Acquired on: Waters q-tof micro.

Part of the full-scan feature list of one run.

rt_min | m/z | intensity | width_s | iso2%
8.58 | 897.788 | 4.2e3 | 4 | 38
8.58 | 913.760 | 2.8e3 | 5 | 29
8.58 | 748.696 | 1.8e3 | 3 | -
8.58 | 326.378 | 1.6e3 | 13 | -
8.58 | 933.853 | 1.6e3 | 4 | -
8.59 | 551.505 | 1.6e3 | 2 | -
8.59 | 774.715 | 1.4e3 | 2 | -
8.59 | 892.835 | 9.6e3 | 4 | -
8.59 | 866.851 | 2.2e3 | 2 | -
8.59 | 982.877 | 2.1e3 | 3 | -
8.60 | 852.814 | 4.7e3 | 2 | -
8.60 | 817.751 | 3.2e3 | 2 | -
8.60 | 794.764 | 2.2e3 | 2 | -
8.60 | 831.720 | 9.1e3 | 2 | 30
8.60 | 793.763 | 4.8e3 | 2 | 14
8.60 | 851.816 | 4.5e3 | 2 | -
8.61 | 866.821 | 5.3e3 | 6 | -
8.61 | 887.747 | 1.9e3 | 3 | -
8.61 | 871.773 | 2.5e3 | 3 | -
8.61 | 914.854 | 2.0e3 | 5 | -
8.62 | 919.810 | 2.2e3 | 2 | -
8.62 | 919.858 | 1.6e3 | 2 | -
8.62 | 179.036 | 1.5e3 | 9 | -
8.62 | 722.511 | 1.9e3 | 9 | -
8.64 | 909.771 | 1.8e3 | 2 | -
8.65 | 888.840 | 2.2e3 | 5 | -
8.65 | 989.844 | 1.8e3 | 4 | -
8.65 | 979.809 | 5.5e3 | 5 | 39
8.65 | 989.856 | 2.2e3 | 5 | 21
8.65 | 1000.913 | 1.9e3 | 4 | -
8.65 | 985.899 | 3.4e3 | 5 | -
8.66 | 963.836 | 5.6e3 | 5 | 33
8.66 | 1005.825 | 2.5e3 | 3 | -
8.66 | 288.922 | 1.4e3 | 16 | -
8.66 | 721.507 | 4.1e3 | 49 | -
8.66 | 179.037 | 1.7e3 | 2 | -
8.66 | 953.794 | 1.1e4 | 3 | 32
8.66 | 960.884 | 4.9e3 | 4 | -
8.67 | 937.821 | 1.0e4 | 3 | 29
8.67 | 973.892 | 4.2e3 | 4 | 34
8.67 | 1032.853 | 1.5e3 | 3 | -
8.68 | 1010.911 | 1.9e3 | 7 | 44
8.69 | 1005.828 | 2.0e3 | 2 | -
8.70 | 947.876 | 6.4e3 | 3 | 24
8.70 | 935.869 | 1.9e3 | 3 | -
8.71 | 938.813 | 1.6e3 | 3 | -
8.71 | 960.880 | 1.5e3 | 2 | -
8.72 | 921.859 | 6.4e3 | 2 | 25
8.72 | 909.864 | 2.5e3 | 4 | -
8.73 | 887.795 | 3.5e3 | 3 | -
8.74 | 722.507 | 1.6e3 | 3 | -
8.74 | 195.123 | 1.3e3 | 18 | -
8.74 | 288.921 | 1.3e3 | 9 | -
8.75 | 972.892 | 1.7e3 | 4 | -
8.76 | 946.882 | 2.1e3 | 3 | -
8.76 | 911.789 | 2.7e3 | 2 | -
8.76 | 967.809 | 1.4e3 | 3 | 29
8.78 | 907.858 | 1.4e3 | 1 | -
8.78 | 885.769 | 7.9e3 | 3 | -
8.78 | 895.837 | 2.6e3 | 4 | -
8.78 | 920.863 | 2.4e3 | 4 | -
8.78 | 890.855 | 1.8e3 | 4 | -
8.79 | 869.794 | 9.9e3 | 3 | 22
8.79 | 591.570 | 3.2e3 | 3 | -
8.79 | 864.838 | 9.8e3 | 3 | 16
8.79 | 847.815 | 1.9e3 | 1 | -
8.79 | 892.856 | 1.8e3 | 2 | -
8.79 | 886.773 | 6.6e3 | 3 | -
8.79 | 905.866 | 4.2e3 | 3 | -
8.79 | 370.355 | 1.9e3 | 3 | -
8.79 | 925.819 | 1.4e3 | 5 | -
8.80 | 722.510 | 1.9e3 | 12 | -
8.81 | 369.352 | 6.1e3 | 4 | -
8.81 | 838.823 | 1.1e4 | 3 | -
8.81 | 879.849 | 4.0e3 | 3 | -
8.81 | 866.845 | 2.7e3 | 3 | -
8.82 | 565.555 | 9.9e3 | 2 | 8
8.82 | 859.753 | 9.3e3 | 2 | 29
8.82 | 821.797 | 3.3e3 | 2 | 23
8.82 | 894.849 | 1.6e3 | 5 | -
8.83 | 664.465 | 1.9e3 | 1 | -
8.83 | 326.379 | 1.6e3 | 16 | -
8.84 | 1007.842 | 5.3e3 | 3 | 32
8.84 | 992.875 | 3.5e3 | 2 | -
8.84 | 986.911 | 1.1e4 | 3 | 35
8.85 | 1012.928 | 3.4e3 | 3 | 53
8.85 | 1008.837 | 3.2e3 | 4 | -
8.85 | 1027.941 | 2.2e3 | 2 | -
8.85 | 1017.877 | 1.4e3 | 4 | -
8.85 | 991.865 | 5.0e3 | 4 | -
8.85 | 1090.963 | 1.5e3 | 2 | -
8.85 | 989.918 | 1.3e3 | 3 | -
8.86 | 1018.887 | 1.4e3 | 5 | -
8.86 | 965.851 | 8.6e3 | 3 | -
8.86 | 981.825 | 8.2e3 | 3 | 32
8.86 | 1001.923 | 3.0e3 | 3 | 23
8.86 | 1033.850 | 1.8e3 | 4 | -
8.86 | 1116.988 | 2.0e3 | 2 | -
8.86 | 1064.955 | 1.8e3 | 5 | -
8.87 | 1090.974 | 2.2e3 | 4 | 41
8.87 | 1039.935 | 1.4e3 | 3 | -
8.88 | 975.907 | 2.4e3 | 6 | -
8.89 | 955.809 | 6.5e3 | 2 | 26
8.89 | 939.834 | 5.5e3 | 4 | -
8.89 | 956.808 | 4.1e3 | 3 | -
8.90 | 976.913 | 1.5e3 | 5 | -
8.90 | 301.141 | 1.5e3 | 15 | -
8.92 | 908.864 | 9.6e3 | 2 | 21
8.92 | 929.794 | 4.5e3 | 3 | 37
8.92 | 913.817 | 4.3e3 | 3 | 20
8.94 | 1000.926 | 1.5e3 | 3 | -
8.96 | 664.456 | 2.3e3 | 11 | -
8.96 | 974.911 | 2.3e3 | 5 | -
8.98 | 948.894 | 2.9e3 | 4 | -
8.99 | 913.800 | 2.1e3 | 3 | -
8.99 | 897.820 | 1.9e3 | 3 | -
8.99 | 975.906 | 1.4e3 | 1 | -
8.99 | 969.824 | 1.3e3 | 4 | -
9.00 | 892.858 | 1.6e3 | 2 | -
9.00 | 949.908 | 1.4e3 | 3 | -
9.01 | 1040.965 | 1.6e3 | 1 | -
9.01 | 887.783 | 3.2e3 | 2 | -
9.01 | 922.878 | 1.7e3 | 5 | -
9.01 | 907.888 | 1.6e3 | 2 | -
9.02 | 593.590 | 2.2e3 | 2 | -
9.02 | 195.125 | 1.6e3 | 3 | -
9.02 | 90.979 | 1.4e3 | 2 | -
9.02 | 871.808 | 4.7e3 | 2 | 21
9.02 | 866.854 | 4.2e3 | 2 | 15
9.02 | 908.876 | 1.6e3 | 2 | -
9.03 | 1040.955 | 3.0e3 | 4 | -
9.03 | 1139.935 | 1.9e3 | 4 | -
9.03 | 1014.942 | 8.6e3 | 3 | 38
9.03 | 1019.899 | 4.0e3 | 4 | 28
9.03 | 1035.874 | 3.6e3 | 3 | 28
9.03 | 1123.981 | 1.6e3 | 2 | -
9.03 | 593.583 | 1.6e3 | 3 | -
9.03 | 752.726 | 1.6e3 | 2 | -
9.03 | 1120.009 | 5.4e3 | 3 | -
9.03 | 1097.944 | 2.3e3 | 3 | -
9.03 | 1113.922 | 2.2e3 | 4 | -
9.03 | 1124.965 | 1.9e3 | 3 | -
9.04 | 1146.023 | 2.3e3 | 4 | 17
9.04 | 888.771 | 1.4e3 | 3 | -
9.04 | 861.763 | 1.4e3 | 2 | -
9.04 | 993.882 | 7.7e3 | 4 | -
9.04 | 1092.990 | 5.2e3 | 3 | -
9.04 | 856.792 | 4.0e3 | 3 | 28
9.04 | 1114.924 | 1.6e3 | 3 | -
9.05 | 1119.008 | 4.8e3 | 3 | -
9.05 | 1029.954 | 2.1e3 | 5 | -
9.05 | 887.770 | 1.9e3 | 2 | -
9.05 | 1094.998 | 1.9e3 | 3 | -
9.05 | 882.808 | 5.7e3 | 3 | -
9.05 | 1145.014 | 1.9e3 | 1 | -
9.05 | 1098.959 | 1.6e3 | 2 | -
9.05 | 1071.930 | 1.5e3 | 3 | -
9.05 | 1009.857 | 6.0e3 | 4 | 31
9.05 | 1066.977 | 3.2e3 | 3 | -
9.05 | 903.735 | 2.2e3 | 3 | -
9.05 | 1121.017 | 1.9e3 | 2 | -
9.06 | 883.809 | 4.0e3 | 3 | -
9.06 | 1040.966 | 1.9e3 | 2 | -
9.07 | 904.739 | 1.5e3 | 3 | -
9.08 | 969.871 | 1.8e3 | 3 | -
9.08 | 967.867 | 7.6e3 | 3 | -
9.08 | 1003.937 | 2.6e3 | 5 | 19
9.09 | 288.925 | 1.5e3 | 2 | -
9.09 | 983.841 | 6.8e3 | 3 | -
9.09 | 968.870 | 4.8e3 | 4 | -
9.09 | 301.141 | 1.7e3 | 22 | -
9.10 | 936.897 | 8.3e3 | 2 | 23
9.10 | 957.824 | 3.8e3 | 2 | -
9.10 | 938.918 | 1.9e3 | 1 | -
9.11 | 941.847 | 3.2e3 | 3 | 32
9.11 | 722.517 | 1.5e3 | 1 | -
9.11 | 959.827 | 1.5e3 | 2 | -
9.11 | 430.916 | 1.4e3 | 3 | -
9.12 | 144.983 | 1.4e3 | 7 | -
9.13 | 288.921 | 1.4e3 | 1 | -
9.14 | 1002.938 | 1.6e3 | 4 | -
9.14 | 362.926 | 1.3e3 | 8 | -
9.16 | 239.149 | 1.7e3 | 14 | -
9.17 | 925.852 | 1.4e3 | 2 | -
9.18 | 976.922 | 2.4e3 | 4 | -
9.18 | 977.925 | 3.4e3 | 3 | -
9.18 | 920.899 | 1.4e3 | 3 | -
9.19 | 326.378 | 1.6e3 | 15 | -
9.19 | 953.916 | 4.6e3 | 2 | -
9.19 | 1142.957 | 1.9e3 | 3 | -
9.19 | 1125.978 | 2.4e3 | 4 | 36
9.19 | 1174.058 | 1.8e3 | 3 | -
9.20 | 1147.035 | 3.8e3 | 4 | 51
9.20 | 978.936 | 3.5e3 | 3 | -
9.20 | 1099.960 | 2.0e3 | 4 | -
9.20 | 894.883 | 1.7e3 | 2 | -
9.20 | 1151.994 | 1.7e3 | 3 | -
9.20 | 1089.918 | 1.7e3 | 4 | -
9.20 | 1173.055 | 1.4e3 | 4 | -
9.20 | 1167.961 | 1.4e3 | 4 | -
9.20 | 1121.021 | 6.3e3 | 3 | 35
9.20 | 1047.933 | 3.2e3 | 2 | -
9.20 | 722.508 | 2.0e3 | 9 | -
9.20 | 1064.904 | 1.7e3 | 4 | -
9.21 | 1042.974 | 8.2e3 | 4 | 28
9.21 | 1068.989 | 4.9e3 | 4 | 40
9.21 | 1100.962 | 1.7e3 | 4 | -
9.21 | 1073.944 | 1.6e3 | 3 | -
9.21 | 1048.928 | 2.1e3 | 3 | -
9.21 | 1115.930 | 2.0e3 | 3 | -
9.22 | 1095.004 | 5.1e3 | 3 | -
9.22 | 1037.886 | 4.3e3 | 4 | -
9.22 | 1022.914 | 3.5e3 | 4 | -
9.22 | 1063.903 | 2.1e3 | 4 | -
9.22 | 1021.914 | 5.6e3 | 3 | -
9.22 | 1047.924 | 2.5e3 | 4 | -
9.23 | 1074.938 | 1.5e3 | 4 | -
9.23 | 1145.016 | 1.4e3 | 1 | -
9.23 | 1023.938 | 1.4e3 | 2 | -
9.24 | 905.754 | 5.0e3 | 2 | 39
9.24 | 889.776 | 4.0e3 | 3 | -
9.24 | 890.782 | 3.6e3 | 2 | -
9.24 | 858.804 | 2.5e3 | 2 | -
9.24 | 1057.977 | 1.5e3 | 2 | -
9.24 | 1048.940 | 1.5e3 | 2 | -
9.24 | 780.758 | 1.4e3 | 3 | -
9.25 | 1019.972 | 1.5e3 | 2 | -
9.25 | 859.806 | 1.4e3 | 1 | -
9.25 | 931.767 | 4.7e3 | 2 | 26
9.25 | 915.793 | 4.0e3 | 3 | -
9.26 | 1011.873 | 6.4e3 | 3 | 30
9.26 | 995.898 | 8.4e3 | 3 | 24
9.26 | 1057.989 | 1.9e3 | 4 | -
9.26 | 951.885 | 1.4e3 | 1 | -
9.26 | 1031.962 | 2.3e3 | 2 | -
9.28 | 1005.958 | 2.0e3 | 3 | -
9.28 | 985.854 | 4.3e3 | 2 | 29
9.28 | 969.882 | 3.8e3 | 2 | 32
9.28 | 1056.988 | 1.6e3 | 3 | -
9.31 | 1030.976 | 2.0e3 | 3 | -
9.34 | 1150.044 | 1.7e3 | 2 | -
9.34 | 1004.951 | 1.6e3 | 3 | -
9.34 | 339.346 | 1.5e3 | 7 | -
9.35 | 1127.992 | 1.6e3 | 4 | -
9.35 | 430.913 | 1.7e3 | 9 | -
9.35 | 722.510 | 2.1e3 | 14 | -
9.36 | 1150.053 | 2.4e3 | 3 | -
9.36 | 1112.032 | 1.5e3 | 1 | -
9.36 | 979.936 | 1.5e3 | 2 | -
9.36 | 1101.974 | 2.5e3 | 4 | -
9.36 | 978.934 | 1.4e3 | 2 | -
9.36 | 1075.956 | 5.1e3 | 4 | -
9.36 | 1091.933 | 4.3e3 | 3 | 41
9.36 | 1117.963 | 2.9e3 | 2 | -
9.36 | 1118.948 | 2.4e3 | 3 | -
9.37 | 1097.020 | 6.3e3 | 4 | -
9.37 | 1123.034 | 3.7e3 | 4 | 45
9.37 | 1092.936 | 2.8e3 | 4 | 23
9.37 | 1143.961 | 1.9e3 | 2 | -
9.37 | 326.378 | 1.7e3 | 7 | -
9.37 | 1113.046 | 1.6e3 | 3 | -
9.37 | 1128.994 | 1.4e3 | 4 | -
9.37 | 1117.945 | 3.1e3 | 3 | -
9.38 | 1098.023 | 5.1e3 | 4 | 29
9.38 | 1065.919 | 5.6e3 | 3 | 31
9.38 | 1086.019 | 2.3e3 | 4 | -
9.38 | 1066.921 | 3.6e3 | 3 | -
9.39 | 1049.943 | 5.3e3 | 3 | -
9.40 | 1087.020 | 1.4e3 | 5 | -
9.41 | 181.035 | 1.6e3 | 12 | -
9.41 | 1039.900 | 3.0e3 | 3 | 40
9.42 | 1018.972 | 1.1e4 | 3 | 28
9.42 | 907.767 | 2.8e3 | 3 | -
9.42 | 886.835 | 9.1e3 | 2 | 24
9.42 | 933.784 | 6.0e3 | 3 | 35
9.42 | 917.808 | 4.6e3 | 2 | -
9.42 | 860.822 | 1.7e3 | 3 | -
9.42 | 1023.930 | 4.3e3 | 3 | 28
9.42 | 891.791 | 2.3e3 | 2 | 32
9.43 | 938.868 | 7.2e3 | 3 | 33
9.43 | 943.820 | 2.3e3 | 3 | -
9.43 | 959.795 | 2.3e3 | 2 | -
9.44 | 1085.019 | 2.2e3 | 3 | -
9.44 | 992.955 | 6.4e3 | 2 | 25
9.44 | 997.906 | 2.4e3 | 3 | -
9.45 | 1013.885 | 2.0e3 | 2 | 30
9.45 | 1060.005 | 2.3e3 | 4 | -
9.46 | 1019.978 | 1.4e3 | 1 | -
9.46 | 1059.002 | 2.6e3 | 3 | -
9.46 | 1079.955 | 1.4e3 | 1 | -
9.47 | 1032.983 | 1.3e3 | 3 | -
9.48 | 664.456 | 2.3e3 | 16 | -
9.48 | 1123.028 | 1.4e3 | 3 | -
9.51 | 1125.049 | 4.0e3 | 4 | -
9.51 | 1130.001 | 1.7e3 | 5 | -
9.51 | 430.913 | 1.5e3 | 7 | -
9.51 | 1119.965 | 4.7e3 | 4 | 41
9.51 | 1145.980 | 1.9e3 | 3 | -
9.51 | 186.222 | 1.7e3 | 13 | -
9.51 | 1152.068 | 1.5e3 | 4 | -
9.52 | 1103.991 | 5.0e3 | 4 | -
9.52 | 1126.054 | 3.6e3 | 4 | 15
9.52 | 1140.055 | 1.7e3 | 3 | -
9.53 | 1094.951 | 5.4e3 | 3 | -
9.53 | 950.945 | 1.3e3 | 2 | -
9.54 | 1077.976 | 7.5e3 | 3 | 37
9.54 | 1093.950 | 6.7e3 | 3 | -
9.54 | 1076.029 | 1.6e3 | 3 | -
9.54 | 181.037 | 1.4e3 | 3 | -
9.54 | 1095.950 | 2.5e3 | 3 | -
9.55 | 1068.938 | 2.9e3 | 3 | -
9.55 | 1047.007 | 9.5e3 | 3 | 31
9.55 | 1051.962 | 4.0e3 | 3 | -
9.56 | 1067.933 | 3.4e3 | 3 | -
9.56 | 288.923 | 1.4e3 | 4 | -
9.59 | 935.791 | 1.9e3 | 2 | -
9.59 | 940.883 | 4.5e3 | 2 | 26
9.59 | 888.855 | 4.3e3 | 2 | 25
9.59 | 919.817 | 1.4e3 | 2 | -
9.59 | 914.868 | 5.6e3 | 2 | 26
9.59 | 370.355 | 3.8e3 | 2 | -
9.59 | 889.856 | 3.2e3 | 2 | -
9.59 | 1020.991 | 2.7e3 | 2 | 27
9.59 | 961.815 | 2.0e3 | 2 | 29
9.59 | 195.123 | 1.5e3 | 30 | -
9.60 | 909.781 | 1.9e3 | 2 | -
9.60 | 862.836 | 2.6e3 | 2 | -
9.60 | 919.834 | 1.3e3 | 1 | -
9.60 | 1087.034 | 2.7e3 | 2 | -
9.61 | 967.915 | 1.5e3 | 1 | -
9.61 | 1025.966 | 1.4e3 | 1 | -
9.62 | 836.823 | 2.3e3 | 2 | 27
9.62 | 722.501 | 1.8e3 | 3 | -
9.62 | 1062.016 | 1.6e3 | 3 | -
9.64 | 1153.084 | 1.7e3 | 2 | -
9.64 | 430.914 | 1.6e3 | 18 | -
9.65 | 1127.070 | 7.0e3 | 3 | -
9.65 | 1132.031 | 2.6e3 | 3 | -
9.66 | 1147.999 | 3.6e3 | 3 | -
9.66 | 1154.093 | 1.4e3 | 3 | -
9.68 | 1106.011 | 5.6e3 | 3 | 29
9.68 | 1143.079 | 1.6e3 | 1 | -
9.68 | 1121.979 | 5.2e3 | 3 | 34
9.69 | 1075.036 | 7.7e3 | 2 | 31
9.69 | 1079.987 | 3.2e3 | 2 | -
9.70 | 1095.967 | 3.0e3 | 2 | 23
9.74 | 362.926 | 1.5e3 | 21 | -
9.76 | 911.796 | 1.6e3 | 3 | -
9.76 | 891.866 | 2.1e3 | 3 | -
9.76 | 1059.041 | 1.5e3 | 1 | -
9.76 | 195.123 | 1.4e3 | 11 | -
9.77 | 890.871 | 2.8e3 | 3 | -
9.77 | 869.795 | 1.5e3 | 1 | -
9.78 | 1034.027 | 1.4e3 | 3 | -
9.78 | 864.851 | 4.5e3 | 2 | 20
9.78 | 865.849 | 2.8e3 | 2 | -
9.78 | 1034.043 | 1.4e3 | 2 | -
9.78 | 885.782 | 2.3e3 | 2 | 30
9.78 | 869.807 | 1.4e3 | 3 | -
9.79 | 1033.021 | 2.1e3 | 2 | -
9.79 | 1155.103 | 1.9e3 | 2 | -
9.79 | 664.457 | 2.3e3 | 9 | -
9.79 | 722.509 | 2.1e3 | 14 | -
9.80 | 1155.087 | 1.3e3 | 2 | -
9.81 | 1129.085 | 4.1e3 | 3 | 34
9.81 | 1134.037 | 1.5e3 | 4 | 28
9.81 | 1151.014 | 1.5e3 | 2 | -
9.81 | 1134.019 | 1.4e3 | 1 | -
9.83 | 1150.009 | 1.9e3 | 3 | -
9.83 | 1124.011 | 1.4e3 | 2 | -
9.83 | 1103.070 | 2.9e3 | 2 | -
9.83 | 1108.023 | 1.8e3 | 2 | -
9.87 | 326.378 | 1.7e3 | 9 | -
9.87 | 722.509 | 1.9e3 | 4 | -
9.91 | 1061.044 | 1.4e3 | 2 | -
9.91 | 1066.001 | 1.4e3 | 2 | 33
9.93 | 369.352 | 7.3e3 | 3 | -
9.93 | 892.879 | 2.3e3 | 2 | -
9.93 | 913.816 | 1.9e3 | 3 | -
9.94 | 181.036 | 2.2e3 | 25 | -
9.94 | 893.898 | 1.5e3 | 1 | -
